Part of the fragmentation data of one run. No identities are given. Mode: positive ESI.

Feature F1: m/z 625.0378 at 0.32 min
623.0319	38
622.0288	100
558.0168	5
540.0056	16
477.9897	5

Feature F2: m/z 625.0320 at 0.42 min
623.0321	34
622.0286	100
558.0152	5
540.0049	13
477.9896	6
475.9926	4
393.9712	4

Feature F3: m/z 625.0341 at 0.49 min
623.0324	32
622.0288	100
558.0178	4
540.0066	14
477.9910	6

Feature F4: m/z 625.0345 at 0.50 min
623.0319	31
622.0291	100
558.0154	5
540.0053	15
477.9900	5
393.9693	4

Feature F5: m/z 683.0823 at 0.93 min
623.0291	15
622.1355	4
622.0276	100
540.0081	16

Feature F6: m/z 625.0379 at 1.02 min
623.0311	35
622.0286	100
558.0173	5
540.0054	13
477.9882	5

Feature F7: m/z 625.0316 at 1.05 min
623.0323	36
622.0287	100
558.0168	6
540.0066	13
477.9916	5

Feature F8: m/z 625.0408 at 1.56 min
623.0323	36
622.0286	100
558.0180	5
540.0067	14
477.9901	7

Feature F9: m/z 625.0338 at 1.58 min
623.0316	32
622.0291	100
558.0173	6
541.0112	4
540.0073	15
477.9891	6
455.9881	4

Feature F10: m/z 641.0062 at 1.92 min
602.0202	100
528.8588	27
517.0569	32
492.8978	33
488.0927	33
479.1400	31
446.7956	28
396.7908	27
384.8904	41
372.9613	34
155.0290	28

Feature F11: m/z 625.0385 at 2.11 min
623.0317	35
622.0284	100
558.0153	4
540.0061	14
477.9901	6
475.9956	5

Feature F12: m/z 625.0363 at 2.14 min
623.0317	34
622.0291	100
558.0165	4
540.0060	14
477.9889	6
393.9700	4

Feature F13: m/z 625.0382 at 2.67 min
623.0322	38
622.0288	100
558.0201	5
541.0076	5
540.0078	13
477.9885	6
475.9927	5
393.9706	4

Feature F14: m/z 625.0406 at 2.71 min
623.0326	35
622.0287	100
558.0181	4
541.0079	4
540.0068	14
477.9913	6
455.9859	4

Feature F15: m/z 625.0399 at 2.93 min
623.0322	35
622.0289	100
558.0153	5
541.0076	4
540.0076	14
477.9894	6
475.9934	5

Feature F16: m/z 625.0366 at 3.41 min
623.0319	33
622.0286	100
558.0154	5
540.0050	14
477.9892	6

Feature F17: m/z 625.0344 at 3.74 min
623.0319	33
622.0285	100
558.0161	4
540.0064	16
477.9898	5
475.9972	4
393.9706	5

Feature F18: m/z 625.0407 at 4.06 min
623.0311	38
622.0289	100
558.0165	4
540.0056	14
477.9895	7
393.9724	4

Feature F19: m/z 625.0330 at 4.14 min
623.0320	35
622.0286	100
558.0122	4
540.0036	14
477.9907	5
393.9695	4

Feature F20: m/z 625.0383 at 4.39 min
623.0320	37
622.0284	100
558.0142	5
540.0056	14
477.9877	7

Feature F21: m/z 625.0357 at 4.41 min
623.0317	35
622.0290	100
558.0143	5
540.0054	14
477.9900	5

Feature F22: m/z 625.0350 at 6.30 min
623.0302	32
622.0280	100
558.0142	5
540.0057	16
477.9877	6
393.9724	4

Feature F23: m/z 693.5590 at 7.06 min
672.7668	6
648.6353	7
622.0290	6
597.6021	6
554.5441	10
553.5347	47
552.5358	100
542.9307	6
542.7230	7
534.5126	6
533.1901	6
510.2008	7
504.8177	6
492.8572	7
482.4820	8
447.8960	6
445.8201	8
441.1643	7
415.8059	6
343.9657	6
340.3323	7
338.8571	6
327.3077	9
326.3044	11
280.2930	6
266.2833	11
193.1136	7
158.0598	7

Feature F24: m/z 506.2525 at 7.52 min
489.2225	7
250.1162	8
249.1100	30
129.0557	6
121.0638	8
119.0511	14
111.0448	6
106.0731	12
105.0700	100
93.0686	5
83.0505	4

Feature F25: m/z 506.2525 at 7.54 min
496.6584	5
440.5208	7
421.8231	5
419.7817	6
416.7697	5
405.2256	5
384.3051	5
347.7823	7
334.8195	5
333.7423	6
327.0475	5
266.8759	5
249.1131	41
247.0982	7
221.9789	6
213.9436	6
207.1076	6
177.9388	5
122.0673	5
121.0637	23
119.0486	14
106.0771	6
105.0707	100
95.0475	6

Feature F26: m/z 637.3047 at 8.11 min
637.3093	14
583.2473	9
582.2453	35
581.2410	100
565.2068	4
526.1826	6
525.1833	47
490.0024	4
469.1190	13
394.0907	10
393.0834	41
355.0411	4
337.0226	34
239.0503	7
223.1096	4
147.1195	12

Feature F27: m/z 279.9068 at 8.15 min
278.2065	7
256.8975	15
253.9248	7
246.9031	6
244.9077	7
234.0979	7
233.8987	20
228.8895	20
226.8932	10
224.8761	9
219.0424	7
217.8693	7
213.8962	8
211.1316	19
210.1336	13
192.8726	13
188.8812	8
188.8565	6
176.8588	6
176.0785	8
175.8654	7
174.8620	6
167.0228	6
156.8931	7
151.1432	6
150.0654	8
134.0958	100
94.0613	8

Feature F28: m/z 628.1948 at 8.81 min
374.0769	15
373.0786	22
372.1102	11
371.0992	17
360.0286	9
359.0286	29
357.0712	11
356.0689	35
355.0704	100
341.0199	12
304.0248	8
303.0234	19
301.0559	8
300.0649	13
299.0608	78
297.0815	19
286.0094	13
285.0095	47
281.0522	19
268.9773	18
267.0016	17
239.1004	8
227.0379	19
226.0481	8
225.0443	17
224.0672	8
223.0634	47
207.0295	7

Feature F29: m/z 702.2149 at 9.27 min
445.1188	11
431.0858	13
430.0875	15
429.0840	19
415.0450	8
373.1111	8
373.0760	12
371.1012	39
361.0218	14
360.0243	34
359.0284	51
357.0682	18
356.0717	55
355.0704	100
341.0154	44
304.0202	11
303.0239	12
301.0580	10
300.0577	18
299.0637	93
287.0034	10
285.0101	18
281.0502	28
225.0461	8
224.0611	8
223.0628	36
184.0719	10
167.0553	12

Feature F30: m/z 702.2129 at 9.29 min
430.0844	9
429.0851	19
373.0995	9
371.0998	8
362.0325	6
361.0355	8
360.0263	13
359.0308	100
357.0685	21
356.0703	28
355.0703	87
341.0164	27
303.0210	20
301.0576	14
300.0645	14
299.0637	42
297.0813	12
287.0088	6
286.0103	10
285.0063	17
281.0476	11
267.9983	9
266.9988	7
225.0443	42
224.0627	8
223.0631	42
167.0560	24
149.0430	13

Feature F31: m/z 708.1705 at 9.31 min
708.1673	100
657.8918	9
575.8792	9
567.5870	9
374.0974	9
363.0201	12
361.0412	11
345.0343	9
343.0349	9
332.0067	9
302.0567	9
301.2946	9
300.0746	8
299.0762	10
293.1643	9
288.0111	11
284.8122	14
279.1353	10
260.0882	8
225.0558	11
223.0668	8
217.8851	8
213.0933	9
198.0931	9
182.9823	10
178.9017	9
175.0410	9
167.0895	10

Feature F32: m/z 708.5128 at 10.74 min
664.4591	29
663.4550	71
608.3921	24
607.3904	76
553.3271	4
552.3306	41
551.3292	100
497.2693	8
496.2709	18
495.2655	51
439.2049	13
383.1393	6
158.9626	7

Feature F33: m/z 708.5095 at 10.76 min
665.4579	9
664.5831	4
664.4598	32
663.4531	61
609.3902	8
608.3990	36
607.3901	92
563.3735	5
553.3279	5
552.3322	30
552.2662	4
551.3298	100
497.2707	8
496.2667	39
495.2652	98
440.2092	14
439.2006	21
383.1451	5
268.8167	4

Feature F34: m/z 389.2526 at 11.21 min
389.2527	100
387.2350	22
387.1995	14
341.1926	5
331.2030	6
324.9801	6
282.1582	7
251.1189	7
210.0452	6
204.9133	6
162.0518	11
158.0088	5
140.8970	6

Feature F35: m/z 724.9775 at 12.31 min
724.9789	5
713.9572	9
711.9558	16
703.9595	46
702.9657	18
701.9598	100
685.9480	8
684.9555	5
683.9493	24
681.9582	16
602.0298	8
582.0161	8

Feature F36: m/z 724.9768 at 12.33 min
724.9809	6
711.9670	13
703.9608	44
702.9642	18
701.9633	100
685.9449	6
684.9474	4
683.9515	21
681.9563	15
663.9537	6
602.0228	7
582.0156	8

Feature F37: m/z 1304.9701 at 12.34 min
1304.9755	23
713.9598	4
711.9592	13
703.9593	49
702.9622	12
701.9617	100
685.9485	6
683.9468	21

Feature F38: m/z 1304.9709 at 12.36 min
1304.9774	16
713.9575	6
711.9585	13
704.9653	7
703.9612	49
702.9581	16
701.9637	100
685.9541	6
683.9545	20

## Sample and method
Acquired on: impact
Method: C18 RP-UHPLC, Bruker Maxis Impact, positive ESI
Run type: blank
Dataset: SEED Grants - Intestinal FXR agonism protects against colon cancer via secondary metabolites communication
